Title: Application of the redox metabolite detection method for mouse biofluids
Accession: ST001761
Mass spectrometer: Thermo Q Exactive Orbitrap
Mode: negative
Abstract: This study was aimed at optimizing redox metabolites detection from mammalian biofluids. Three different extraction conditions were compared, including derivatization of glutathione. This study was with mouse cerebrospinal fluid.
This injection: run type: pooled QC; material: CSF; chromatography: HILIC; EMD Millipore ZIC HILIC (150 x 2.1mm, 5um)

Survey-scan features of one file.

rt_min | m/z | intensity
9.81 | 166.040 | 3.4e4
9.81 | 267.233 | 3.4e4
9.83 | 332.062 | 4.6e4
9.83 | 350.976 | 4.5e4
9.83 | 121.029 | 3.6e5
9.83 | 134.047 | 4.6e4
9.83 | 159.023 | 4.4e4
9.83 | 503.055 | 3.4e4
9.86 | 155.108 | 5.2e4
9.86 | 172.143 | 3.5e4
9.88 | 359.043 | 5.9e5
9.88 | 373.039 | 2.9e5
9.88 | 76.970 | 2.8e5
9.88 | 175.018 | 2.8e5
9.88 | 175.033 | 2.6e5
9.88 | 137.041 | 2.5e5
9.88 | 332.062 | 2.4e5
9.88 | 186.004 | 2.2e5
9.88 | 358.047 | 1.6e5
9.88 | 364.991 | 1.4e5
9.88 | 131.083 | 8.0e4
9.88 | 253.002 | 7.4e4
9.88 | 192.973 | 7.2e4
9.88 | 319.048 | 6.5e4
9.88 | 349.041 | 6.1e4
9.88 | 88.040 | 5.4e4
9.88 | 116.960 | 5.2e4
9.88 | 409.009 | 4.5e4
9.88 | 93.019 | 4.2e4
9.88 | 125.900 | 4.1e4
9.88 | 278.002 | 3.7e4
9.88 | 234.992 | 3.4e4
9.88 | 144.030 | 3.4e4
9.90 | 426.938 | 3.8e5
9.90 | 570.998 | 2.5e5
9.90 | 374.042 | 1.9e5
9.90 | 260.992 | 1.8e5
9.90 | 276.987 | 8.2e4
9.90 | 365.975 | 4.0e4
9.90 | 362.993 | 4.0e4
